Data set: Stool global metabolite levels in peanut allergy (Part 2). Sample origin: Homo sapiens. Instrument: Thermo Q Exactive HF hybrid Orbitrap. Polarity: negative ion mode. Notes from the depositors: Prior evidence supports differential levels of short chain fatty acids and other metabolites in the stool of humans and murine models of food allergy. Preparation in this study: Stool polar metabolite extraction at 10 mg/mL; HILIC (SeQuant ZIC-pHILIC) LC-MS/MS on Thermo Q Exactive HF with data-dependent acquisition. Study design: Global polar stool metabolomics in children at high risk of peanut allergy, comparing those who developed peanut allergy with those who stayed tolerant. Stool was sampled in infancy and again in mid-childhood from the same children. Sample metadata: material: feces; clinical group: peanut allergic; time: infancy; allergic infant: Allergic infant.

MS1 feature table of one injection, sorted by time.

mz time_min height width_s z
268.0860 12.67 1.3e5 15 -
132.0296 12.67 1.3e5 8 -
101.0599 12.67 6.9e4 26 -
419.1307 12.67 6.0e4 18 -
218.0124 12.67 5.1e4 11 -
147.0605 12.69 2.0e5 14 -
121.0287 12.69 1.4e5 18 -
131.0707 12.69 1.1e5 14 -
119.0229 12.69 1.1e5 9 -
118.0501 12.69 7.7e4 13 -
343.1135 12.69 7.0e4 17 -
249.0615 12.69 6.0e4 19 -
123.9013 12.69 5.9e4 17 -
163.0606 12.71 2.3e5 28 -
243.0178 12.71 1.1e5 7 -
145.0138 12.71 1.1e5 16 -
404.1045 12.71 8.5e4 17 1
162.0766 12.71 8.0e4 12 -
174.0405 12.71 7.6e4 5 -
180.0588 12.71 5.1e4 31 -
165.0188 12.71 5.0e4 8 -
133.0135 12.73 8.7e4 5 -
161.0077 12.73 8.4e4 18 -
74.9926 12.73 7.3e4 11 -
307.0671 12.73 6.7e4 16 -
119.0342 12.73 5.8e4 17 -
275.1245 12.73 5.7e4 13 -
243.0484 12.76 3.1e5 23 1
143.0344 12.76 3.0e5 18 -
160.0247 12.76 3.0e5 13 1
175.0244 12.76 2.5e5 14 -
71.0127 12.76 9.7e4 9 -
221.0661 12.76 7.8e4 22 -
363.0906 12.76 5.0e4 31 -
83.0127 12.76 5.0e4 13 -
94.9627 12.76 4.7e4 53 -
113.0235 12.78 2.6e5 29 -
115.0756 12.78 9.2e4 13 -
154.0504 12.78 7.0e4 23 -
239.0342 12.80 9.0e4 14 -
114.0552 12.80 8.7e4 23 -
146.0454 12.80 6.7e4 14 -
99.0079 12.80 5.9e4 10 -
252.0183 12.80 5.6e4 11 -
814.7711 12.80 4.9e4 11 2
535.1518 12.82 3.8e5 14 1
143.0343 12.82 3.4e5 8 -
162.0483 12.82 2.8e5 23 1
261.0087 12.82 2.7e5 33 -
683.2254 12.82 1.6e5 22 1
192.9861 12.82 1.5e5 12 -
131.0343 12.82 9.2e4 12 -
261.0170 12.82 9.1e4 32 -
74.0236 12.82 6.5e4 25 -
148.9639 12.82 5.1e4 9 -
601.1296 12.82 5.1e4 21 1
261.0285 12.84 3.7e5 15 1
179.0015 12.84 2.3e5 13 1
193.0828 12.84 1.5e5 7 -
71.0127 12.84 1.1e5 17 -
191.0193 12.84 8.5e4 22 -
161.0812 12.84 7.3e4 27 -
97.0286 12.86 8.7e4 15 -
74.9926 12.86 8.4e4 15 -
89.0389 12.88 3.0e5 14 1
396.1145 12.88 9.1e4 27 1
102.9842 12.88 8.7e4 8 -
259.0901 12.88 7.4e4 25 -
258.9398 12.88 6.0e4 8 -
146.9979 12.88 5.9e4 14 -
256.0310 12.88 5.0e4 21 -
161.0089 12.88 4.8e4 8 -
220.0462 12.88 4.6e4 13 -
103.0220 12.91 1.1e5 13 -
85.0285 12.91 4.9e4 21 -
133.0135 12.93 2.0e5 6 -
239.0164 12.93 1.2e5 14 1
114.0553 12.93 8.4e4 27 -
265.0566 12.93 5.6e4 14 -
323.0619 12.93 4.8e4 24 -
297.0464 12.93 4.7e4 15 -
209.0121 12.95 2.9e5 21 1
643.7123 12.95 2.5e5 20 2
387.0780 12.95 2.3e5 25 1
247.0570 12.95 1.5e5 15 1
247.0306 12.95 1.5e5 14 -
195.0389 12.95 1.4e5 32 -
836.3038 12.95 1.2e5 20 1
115.0756 12.95 8.2e4 11 -
219.0619 12.95 5.0e4 14 -
462.0922 12.95 4.9e4 28 -
102.9836 12.97 1.6e5 11 -
124.0396 12.97 4.9e4 25 -
192.9869 12.99 1.7e5 11 -
194.9963 12.99 1.5e5 16 -
308.0987 12.99 1.4e5 7 -
309.0826 12.99 1.3e5 14 1
118.0219 12.99 9.6e4 10 -
205.0349 12.99 9.4e4 15 -
131.0343 12.99 8.6e4 14 -
325.0774 13.02 6.3e4 19 1
96.9764 13.04 4.8e4 36 -
148.9907 13.04 4.8e4 12 -
333.0592 13.09 1.1e5 12 -
217.0350 13.09 9.5e4 19 -
488.1702 13.09 8.0e4 35 -
681.2089 13.09 5.2e4 33 1
133.0403 13.11 2.5e5 8 -
87.0077 13.11 1.4e5 41 -
111.0075 13.11 9.3e4 15 -
355.0775 13.11 8.7e4 14 -
232.1302 13.11 5.0e4 16 -
163.0243 13.14 2.9e5 30 1
192.9861 13.14 1.7e5 15 -
131.0343 13.14 8.6e4 24 -
95.9792 13.14 5.2e4 29 -
605.1930 13.14 4.9e4 16 -
113.0235 13.16 2.6e5 28 -
121.0287 13.16 1.3e5 37 1
997.8361 13.16 9.3e4 18 1
356.0928 13.16 7.3e4 7 -
89.0386 13.18 3.2e5 13 -
215.0168 13.18 1.3e5 32 -
193.0841 13.18 1.3e5 13 -
131.0707 13.18 1.0e5 44 -
327.0568 13.18 9.4e4 14 -
189.0035 13.18 8.1e4 9 -
717.2421 13.18 6.6e4 22 -
118.0219 13.18 4.8e4 11 -
71.0127 13.23 1.3e5 9 -
96.9687 13.23 1.0e5 66 -
166.0536 13.23 6.1e4 33 -
545.1919 13.25 1.6e5 32 -
101.0599 13.25 7.2e4 61 -
92.0203 13.25 4.7e4 41 -
716.7412 13.29 8.0e4 25 -
132.9851 13.31 2.9e5 17 -
323.0982 13.31 1.6e5 28 1
159.0657 13.31 1.3e5 13 -
71.0127 13.31 1.1e5 13 -
115.0756 13.31 8.4e4 22 -
145.0501 13.31 7.3e4 9 -
243.0509 13.31 4.7e4 12 -
130.0867 13.33 2.1e5 65 -
87.0077 13.33 1.7e5 12 -
343.1245 13.33 1.6e5 34 -
738.2306 13.33 5.2e4 25 -
134.9603 13.36 5.5e4 28 -
165.0188 13.36 4.8e4 17 -
179.1005 13.38 1.2e5 8 -
515.1248 13.38 1.1e5 14 1
348.1301 13.40 3.0e5 17 1
89.0079 13.40 2.8e5 14 -
326.0913 13.40 1.9e5 21 1
143.1071 13.40 1.8e5 60 -
154.0504 13.40 1.8e5 17 -
129.0185 13.40 1.2e5 6 -
203.0193 13.40 1.1e5 11 -
145.0501 13.40 1.0e5 8 -
868.2930 13.40 8.0e4 12 1
148.0327 13.40 6.8e4 27 -
132.0295 13.40 5.2e4 10 -
696.2325 13.40 4.7e4 12 -
123.9012 13.40 4.7e4 15 -
111.0078 13.43 3.6e5 9 -
264.0547 13.43 1.1e5 14 -
205.0713 13.43 1.1e5 21 -
353.1917 13.43 1.1e5 16 -
277.0024 13.43 8.8e4 11 -
130.5010 13.43 7.7e4 17 -
141.0184 13.43 7.2e4 12 -
91.0275 13.43 7.1e4 52 -
162.0483 13.43 6.7e4 14 -
192.0506 13.43 4.9e4 16 -
355.2083 13.43 4.7e4 16 -
87.0077 13.46 3.5e5 10 -
89.0384 13.46 3.4e5 14 -
179.0137 13.46 3.2e5 19 -
225.0070 13.46 2.5e5 21 -
235.0133 13.46 2.0e5 18 -
191.0556 13.46 1.7e5 21 -
159.0660 13.46 1.3e5 18 -
184.0609 13.46 1.2e5 18 -
287.0520 13.46 7.1e4 14 -
114.0552 13.46 7.1e4 21 -
95.0127 13.46 6.2e4 8 -
177.0403 13.46 5.4e4 16 -
103.0392 13.46 5.2e4 14 -
98.9659 13.46 4.8e4 16 -
130.5004 13.46 4.7e4 20 -
173.0086 13.49 1.8e5 16 -
125.0237 13.49 1.2e5 13 -
288.1089 13.49 1.2e5 15 -
132.0296 13.49 8.7e4 8 -
226.0565 13.49 7.9e4 15 -
293.0990 13.49 7.7e4 16 -
166.0539 13.49 7.0e4 18 -
282.9891 13.49 6.7e4 12 -
161.0085 13.49 6.3e4 10 -
99.0074 13.49 6.2e4 19 -
